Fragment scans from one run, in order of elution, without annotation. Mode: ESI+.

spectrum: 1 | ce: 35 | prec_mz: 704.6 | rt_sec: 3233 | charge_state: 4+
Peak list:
585.0:459;668.0:478;676.9:494;685.5:438;686.2:923;732.6:745;768.1:768;824.7:450;
874.3:1000;890.7:410

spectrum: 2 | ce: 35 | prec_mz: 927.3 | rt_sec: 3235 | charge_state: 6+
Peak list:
758.6:417;780.1:526;858.9:1000;882.6:470;903.9:370;911.4:594;957.7:489;968.5:603;
1129.6:493;1201.5:812

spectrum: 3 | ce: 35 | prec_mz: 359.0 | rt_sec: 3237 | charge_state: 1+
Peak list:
264.9:67;267.5:60;268.1:87;269.1:165;270.1:250;271.1:103;317.9:89;327.1:138;
340.5:281;341.1:1000

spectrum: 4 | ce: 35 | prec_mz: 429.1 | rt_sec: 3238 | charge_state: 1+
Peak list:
319.0:54;341.0:1000;358.7:97;411.2:56

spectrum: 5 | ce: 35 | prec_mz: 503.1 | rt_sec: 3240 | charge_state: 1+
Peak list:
221.1:108;265.1:46;281.1:1000;298.8:92;341.1:103;415.2:276;443.4:49;462.1:42;
484.3:76;485.1:149

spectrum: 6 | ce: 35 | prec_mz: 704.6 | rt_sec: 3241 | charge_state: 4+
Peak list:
535.4:482;585.1:631;668.4:445;732.5:789;733.2:774;768.3:1000;824.8:917;874.2:622;
875.0:456;909.9:444

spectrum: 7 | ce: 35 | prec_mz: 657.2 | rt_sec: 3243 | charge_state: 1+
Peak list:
204.0:174;274.1:219;292.1:298;366.2:1000;521.3:201;543.1:329;598.0:336;621.1:347;
638.7:754;639.3:488

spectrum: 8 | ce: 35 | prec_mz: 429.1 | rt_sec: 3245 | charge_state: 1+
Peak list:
319.0:57;341.1:1000;358.8:107;411.1:66

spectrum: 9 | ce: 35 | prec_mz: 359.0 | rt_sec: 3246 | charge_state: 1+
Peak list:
268.1:74;269.1:146;270.0:235;271.0:113;318.0:61;326.9:105;341.0:1000;358.9:43

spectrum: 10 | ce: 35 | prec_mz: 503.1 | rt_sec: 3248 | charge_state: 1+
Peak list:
221.1:59;265.2:57;281.0:1000;298.8:77;341.2:124;389.1:52;415.1:329;444.0:66;
484.3:109;485.2:245

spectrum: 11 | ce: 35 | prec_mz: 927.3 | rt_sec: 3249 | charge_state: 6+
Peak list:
758.6:422;894.4:489;909.1:526;911.5:510;957.6:456;1110.6:468;1129.9:673;1138.5:733;
1157.9:1000;1201.7:568

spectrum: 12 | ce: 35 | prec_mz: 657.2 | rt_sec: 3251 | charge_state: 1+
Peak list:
204.1:307;274.3:246;292.0:197;366.2:998;521.4:130;543.1:231;597.7:309;611.0:132;
621.0:278;639.0:1000

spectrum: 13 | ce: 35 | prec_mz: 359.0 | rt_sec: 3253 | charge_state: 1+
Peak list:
265.0:45;268.1:64;269.0:108;270.1:198;271.1:72;287.2:53;327.1:96;341.0:1000;
343.1:49;358.8:87

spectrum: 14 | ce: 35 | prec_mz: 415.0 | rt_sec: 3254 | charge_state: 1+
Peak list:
327.0:1000;344.9:139;396.3:95;397.2:90

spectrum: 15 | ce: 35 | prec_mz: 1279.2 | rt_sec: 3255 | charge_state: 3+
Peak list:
943.6:342;1153.2:323;1227.7:485;1235.6:422;1261.1:537;1312.8:574;1367.9:337;1451.9:1000;
1590.4:373;1631.5:534

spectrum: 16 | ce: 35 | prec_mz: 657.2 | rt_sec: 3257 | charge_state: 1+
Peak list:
204.2:288;274.2:164;366.3:1000;542.9:300;593.9:157;597.2:182;598.3:189;613.3:163;
639.0:908;640.0:205

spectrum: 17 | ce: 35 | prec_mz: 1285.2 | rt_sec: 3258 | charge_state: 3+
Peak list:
778.4:348;850.3:440;1078.8:432;1134.6:416;1265.6:1000;1346.9:417;1348.9:656;1564.5:655;
1613.7:374;1693.9:424

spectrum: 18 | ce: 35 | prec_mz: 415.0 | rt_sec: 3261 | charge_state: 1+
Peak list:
327.0:1000;344.8:114;396.3:101;397.1:89;398.9:55

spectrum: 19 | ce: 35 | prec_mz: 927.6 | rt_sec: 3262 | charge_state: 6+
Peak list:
812.9:674;854.5:1000;882.6:558;901.2:474;909.2:642;1009.6:421;1033.8:540;1097.6:430;
1201.2:694;1419.3:439

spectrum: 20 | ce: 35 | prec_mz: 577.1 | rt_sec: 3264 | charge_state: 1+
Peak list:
221.1:189;281.0:378;355.1:334;415.2:265;463.0:422;517.0:205;518.1:322;532.2:196;
558.3:553;559.3:1000

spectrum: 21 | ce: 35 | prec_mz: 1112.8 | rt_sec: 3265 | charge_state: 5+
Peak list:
1045.9:1000;1139.3:875;1160.8:993;1171.7:595;1202.3:875;1225.1:662;1249.3:589;1281.9:664;
1437.9:785;1518.0:874

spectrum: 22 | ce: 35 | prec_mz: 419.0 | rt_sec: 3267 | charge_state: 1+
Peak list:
324.2:99;325.2:111;329.0:157;330.1:380;331.3:116;359.1:109;378.0:103;400.4:690;
401.1:1000;403.1:133

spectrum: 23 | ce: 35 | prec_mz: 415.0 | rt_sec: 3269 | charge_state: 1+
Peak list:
327.0:1000;344.8:119;396.0:106;397.0:137;399.1:52

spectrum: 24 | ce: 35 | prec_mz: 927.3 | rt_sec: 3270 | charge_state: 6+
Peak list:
813.3:313;827.7:497;868.0:333;909.1:1000;951.9:315;957.6:351;1157.6:333;1174.8:345;
1179.6:780;1296.8:430

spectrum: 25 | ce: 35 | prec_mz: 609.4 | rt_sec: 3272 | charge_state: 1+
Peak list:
495.0:458;496.0:166;548.6:161;549.9:416;568.1:172;572.5:174;573.3:255;589.2:204;
590.8:1000;591.8:263

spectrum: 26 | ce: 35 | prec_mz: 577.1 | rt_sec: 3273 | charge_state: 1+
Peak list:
221.1:263;281.2:172;355.2:240;415.2:199;441.0:148;489.2:231;516.8:155;518.1:201;
558.3:481;559.1:1000

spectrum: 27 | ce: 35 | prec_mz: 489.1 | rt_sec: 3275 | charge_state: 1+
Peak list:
401.2:1000;418.1:43;429.2:78;430.1:151;452.1:47;453.2:58;469.1:61;470.3:167;
471.1:229

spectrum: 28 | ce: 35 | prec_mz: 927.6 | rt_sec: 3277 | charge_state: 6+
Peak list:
909.3:852;961.0:537;981.6:544;994.7:1000;1103.9:548;1106.3:519;1110.5:778;1144.3:530;
1197.0:802;1201.4:761

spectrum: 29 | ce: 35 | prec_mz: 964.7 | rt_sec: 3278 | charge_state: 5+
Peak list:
903.6:327;942.9:210;950.9:267;1080.6:178;1152.4:443;1172.3:192;1176.9:189;1204.2:1000;
1205.3:175;1309.0:293

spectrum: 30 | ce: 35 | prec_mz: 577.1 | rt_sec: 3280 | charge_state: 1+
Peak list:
221.1:268;281.0:220;355.1:499;415.2:290;463.2:246;482.9:244;517.0:262;541.1:302;
558.2:493;559.1:1000

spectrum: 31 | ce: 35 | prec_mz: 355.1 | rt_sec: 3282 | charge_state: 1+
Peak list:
267.0:1000;284.9:182;337.1:45;339.1:45

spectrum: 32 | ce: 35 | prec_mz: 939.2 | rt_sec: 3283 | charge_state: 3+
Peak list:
824.9:613;893.4:578;921.1:1000;1049.1:677;1074.5:585;1125.4:614;1169.8:541;1236.7:817;
1237.6:771;1281.8:722

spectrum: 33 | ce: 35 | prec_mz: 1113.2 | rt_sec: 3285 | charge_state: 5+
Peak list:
1053.4:729;1086.2:633;1171.8:720;1202.4:871;1225.5:1000;1244.2:642;1281.6:679;1364.7:593;
1437.8:593;1439.4:481

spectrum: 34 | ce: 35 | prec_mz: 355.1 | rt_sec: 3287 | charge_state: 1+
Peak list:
267.0:1000;285.0:180;339.2:43

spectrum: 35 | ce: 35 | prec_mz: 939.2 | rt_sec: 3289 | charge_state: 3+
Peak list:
669.4:492;765.7:364;893.8:500;921.4:428;1090.9:544;1237.0:1000;1237.9:486;1451.9:406;
1453.2:420;1534.9:382

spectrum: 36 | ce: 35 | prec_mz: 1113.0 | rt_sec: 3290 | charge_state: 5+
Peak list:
959.4:748;991.7:472;1050.2:419;1213.4:405;1224.9:708;1249.0:493;1253.4:1000;1297.1:474;
1334.6:574;1344.7:460

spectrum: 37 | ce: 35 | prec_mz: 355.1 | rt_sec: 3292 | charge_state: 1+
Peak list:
267.1:1000;285.0:176

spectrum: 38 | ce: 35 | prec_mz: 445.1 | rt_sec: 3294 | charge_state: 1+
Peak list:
341.1:252;351.1:78;386.0:68;399.2:72;401.3:48;409.0:49;427.0:367;428.5:252;
429.2:1000

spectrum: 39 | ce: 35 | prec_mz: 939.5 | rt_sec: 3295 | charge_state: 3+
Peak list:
669.4:959;677.4:566;765.5:538;893.9:578;921.6:1000;1024.4:522;1069.5:825;1228.4:619;
1238.0:602;1352.7:704

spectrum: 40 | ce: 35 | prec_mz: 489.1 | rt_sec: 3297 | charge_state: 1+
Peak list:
375.1:43;401.1:1000;429.1:51;430.2:110;445.0:41;469.0:43;470.4:225;471.2:206

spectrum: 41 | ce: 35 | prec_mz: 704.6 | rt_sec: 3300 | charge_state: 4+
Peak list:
644.9:431;686.1:1000;687.2:528;732.7:627;768.0:438;768.6:448;824.7:979;857.8:438;
874.3:519;909.8:457

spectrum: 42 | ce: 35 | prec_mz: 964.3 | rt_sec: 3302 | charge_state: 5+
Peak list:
906.3:226;911.2:262;945.6:384;1055.5:311;1082.9:221;1147.6:278;1171.8:293;1172.7:232;
1204.0:1000;1229.3:306

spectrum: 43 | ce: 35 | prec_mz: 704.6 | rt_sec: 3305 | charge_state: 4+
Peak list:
576.1:381;641.5:412;676.9:405;683.4:358;686.4:853;687.2:695;732.7:990;768.2:807;
824.9:1000;874.3:587

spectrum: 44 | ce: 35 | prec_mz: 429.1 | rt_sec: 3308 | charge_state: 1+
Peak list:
319.0:54;341.0:1000;358.8:99;410.5:54;411.2:40

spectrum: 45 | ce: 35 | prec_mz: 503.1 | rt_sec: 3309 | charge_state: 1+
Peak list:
221.1:45;265.1:48;281.2:1000;298.8:103;341.2:86;415.1:222;443.2:46;462.0:45;
484.1:56;485.0:170

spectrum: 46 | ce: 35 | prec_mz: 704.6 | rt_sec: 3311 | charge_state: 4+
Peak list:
535.4:362;641.6:333;687.3:316;732.7:660;768.0:654;824.8:1000;857.9:346;874.3:655;
890.9:400;960.3:309

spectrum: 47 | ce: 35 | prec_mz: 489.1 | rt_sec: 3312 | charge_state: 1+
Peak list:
401.1:1000;418.3:56;429.6:62;430.3:79;443.2:47;447.2:48;461.0:55;468.2:50;
470.3:125;471.2:244

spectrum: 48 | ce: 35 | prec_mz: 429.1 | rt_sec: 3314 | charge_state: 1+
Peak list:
319.0:61;341.1:1000;358.8:114;410.9:77

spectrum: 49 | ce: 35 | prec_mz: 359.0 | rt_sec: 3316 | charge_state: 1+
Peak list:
265.1:58;268.0:102;269.1:175;270.1:278;271.1:111;288.1:67;327.0:95;340.4:171;
341.0:1000;342.1:56

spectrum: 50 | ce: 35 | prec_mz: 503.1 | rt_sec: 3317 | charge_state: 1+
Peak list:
221.2:66;281.1:1000;341.1:121;408.9:54;415.3:267;443.5:67;444.3:46;483.3:48;
484.3:101;485.1:172

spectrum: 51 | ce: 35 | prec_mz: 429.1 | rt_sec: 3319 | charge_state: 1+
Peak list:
318.9:50;341.1:1000;358.8:96;410.5:63;411.2:47

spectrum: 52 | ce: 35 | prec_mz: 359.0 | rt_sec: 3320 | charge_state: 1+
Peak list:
268.2:76;269.1:161;270.1:262;271.1:70;317.3:46;327.1:116;339.1:41;341.0:1000;
342.3:41

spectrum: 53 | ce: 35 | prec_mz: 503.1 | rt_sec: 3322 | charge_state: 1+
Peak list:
221.1:78;281.0:1000;298.8:49;341.2:141;415.1:255;443.3:47;483.2:45;484.3:126;
485.1:205

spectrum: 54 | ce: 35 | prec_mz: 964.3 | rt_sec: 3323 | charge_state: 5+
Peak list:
746.5:186;850.2:184;903.3:488;944.7:168;951.1:182;1057.2:239;1103.8:179;1151.8:595;
1204.0:1000;1204.9:254

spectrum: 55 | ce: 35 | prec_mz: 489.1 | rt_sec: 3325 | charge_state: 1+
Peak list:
375.2:53;395.1:47;401.1:1000;429.2:72;430.2:58;470.3:147;471.1:165

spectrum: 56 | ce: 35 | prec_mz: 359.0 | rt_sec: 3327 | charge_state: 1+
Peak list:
268.2:64;269.1:178;270.0:299;271.1:90;287.2:58;327.0:59;340.5:195;341.1:1000;
342.0:63;358.8:69

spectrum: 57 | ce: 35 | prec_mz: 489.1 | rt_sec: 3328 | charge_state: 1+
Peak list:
375.1:60;395.2:54;401.1:1000;429.1:76;430.1:78;443.1:52;453.1:58;469.3:52;
470.3:100;471.1:304

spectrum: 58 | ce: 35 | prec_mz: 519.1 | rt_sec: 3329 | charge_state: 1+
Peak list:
281.1:467;405.2:282;425.1:220;460.0:341;472.9:135;477.9:173;499.1:186;500.2:259;
501.2:1000;502.8:277

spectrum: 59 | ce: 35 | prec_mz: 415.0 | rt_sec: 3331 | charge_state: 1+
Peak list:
327.0:1000;344.6:139;396.2:67;397.1:114;399.2:46

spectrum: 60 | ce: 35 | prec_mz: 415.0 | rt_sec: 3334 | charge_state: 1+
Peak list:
327.0:1000;344.9:70;396.1:72;397.1:132;399.2:62

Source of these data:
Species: Homo sapiens
MS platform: Thermo LTQ XL
Preparation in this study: Sweat pooled, frozen, lyophilized; SDS-PAGE in 2 gels (175 ug peptides or 2 ug protein), slices excised, in-gel digested, reversed-phase nanoLC-MS/MS (Easy-Spray PepMap) on LTQ XL.
Material: sweat
Method: gel loaded with 2ug_Protein
Fraction: gel slice I
Treatment: exercise on treadmill
This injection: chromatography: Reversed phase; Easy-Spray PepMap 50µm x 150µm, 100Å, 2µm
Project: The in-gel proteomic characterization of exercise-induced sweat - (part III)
